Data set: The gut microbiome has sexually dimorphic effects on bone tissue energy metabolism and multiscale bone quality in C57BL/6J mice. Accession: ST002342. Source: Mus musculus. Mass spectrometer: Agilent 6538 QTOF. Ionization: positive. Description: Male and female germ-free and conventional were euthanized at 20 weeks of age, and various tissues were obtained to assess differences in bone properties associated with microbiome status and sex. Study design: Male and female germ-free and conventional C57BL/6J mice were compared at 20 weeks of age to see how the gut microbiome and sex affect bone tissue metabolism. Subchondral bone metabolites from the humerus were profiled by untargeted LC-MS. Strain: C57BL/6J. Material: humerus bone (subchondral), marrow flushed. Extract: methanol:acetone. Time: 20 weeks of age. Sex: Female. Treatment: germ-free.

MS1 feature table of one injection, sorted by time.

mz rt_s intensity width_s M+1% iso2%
386.873 1335 1.3e3 10 - -
180.147 1337 1.8e3 11 - -
438.187 1338 2.9e3 25 - -
161.101 1338 2.2e3 31 - -
215.083 1339 2.7e3 29 - -
208.886 1339 1.6e3 10 - -
273.160 1339 1.5e3 12 - -
104.958 1341 2.7e3 12 - -
175.118 1341 2.5e3 19 - -
289.155 1341 2.2e3 42 - -
184.883 1344 7.9e3 42 - -
295.087 1344 2.7e3 19 - -
231.053 1344 1.8e3 11 - -
437.190 1345 8.2e3 26 - -
331.204 1345 2.5e3 25 - -
369.880 1345 2.4e3 18 - -
245.133 1345 2.2e3 34 - -
124.245 1349 3.3e3 12 - -
709.810 1349 2.9e3 15 - -
133.956 1349 2.5e3 11 - -
161.106 1349 2.1e3 14 - -
262.129 1349 2.0e3 19 - -
213.144 1350 2.4e3 16 - -
311.923 1352 2.9e3 33 - -
550.620 1353 5.7e3 46 - -
254.244 1353 1.9e3 16 - -
530.847 1353 1.7e3 14 - -
437.867 1354 3.3e3 40 - -
215.119 1354 3.1e3 45 - -
349.176 1354 2.3e3 40 - -
437.190 1356 6.3e3 22 - -
709.819 1356 2.8e3 8 - -
146.978 1356 2.6e3 34 - -
227.158 1356 2.5e3 44 - -
557.874 1356 2.5e3 33 - -
489.882 1356 2.4e3 23 - -
282.271 1357 2.1e3 29 - -
198.125 1359 4.5e3 123 - -
583.873 1359 3.5e3 94 - -
379.913 1359 3.1e3 46 - -
133.956 1360 3.3e3 10 - -
139.117 1361 4.5e3 59 - -
625.854 1361 3.4e3 27 - -
368.417 1361 2.9e3 30 - -
462.862 1361 2.1e3 14 - -
515.882 1363 3.1e3 144 - -
693.843 1363 2.7e3 53 - -
845.788 1363 2.2e3 61 - -
447.894 1364 4.1e3 37 - -
641.825 1364 2.4e3 37 - -
478.838 1364 2.2e3 11 - -
122.160 1365 3.8e3 59 - -
530.855 1365 2.8e3 12 - -
120.078 1365 2.3e3 15 - -
104.104 1368 8.0e3 79 - -
437.183 1368 3.8e3 84 - -
284.907 1368 3.0e3 61 - -
777.799 1368 2.6e3 35 - -
558.852 1369 2.3e3 16 - -
447.901 1371 3.8e3 37 - -
651.855 1371 2.9e3 110 - -
709.819 1371 2.9e3 14 - -
923.804 1371 2.1e3 19 - -
349.176 1371 2.0e3 7 - -
854.815 1372 2.7e3 57 - -
761.829 1372 2.5e3 16 - -
913.775 1372 2.4e3 11 - -
305.154 1374 6.1e3 120 - -
734.812 1374 3.0e3 11 - -
786.835 1374 2.6e3 14 - -
870.785 1374 2.6e3 19 - -
682.794 1374 2.6e3 25 - -
540.887 1375 9.1e3 19 - -
162.992 1375 4.3e3 30 - -
354.892 1375 2.3e3 12 - -
888.758 1375 1.8e3 7 - -
218.915 1376 8.8e3 90 - -
410.847 1376 2.7e3 15 - -
546.823 1376 2.6e3 30 - -
990.791 1376 2.1e3 7 - -
420.882 1378 8.9e3 37 - -
116.102 1378 2.5e3 10 - -
718.845 1378 1.9e3 11 - -
336.918 1379 9.2e3 38 - -
598.842 1379 4.1e3 82 - -
352.890 1380 7.5e3 101 - -
802.797 1380 2.5e3 30 - -
818.770 1380 2.4e3 38 - -
886.761 1380 2.1e3 29 - -
139.104 1383 6.2e3 49 - -
162.996 1383 3.8e3 8 - -
354.886 1383 2.9e3 16 - -
242.922 1383 2.0e3 11 - -
146.978 1384 3.5e3 11 - -
530.855 1384 2.8e3 10 - -
389.243 1386 2.0e3 12 - -
289.119 1387 3.3e3 93 - -
666.831 1387 2.9e3 27 - -
295.147 1389 3.0e3 180 - -
368.417 1389 2.2e3 10 - -
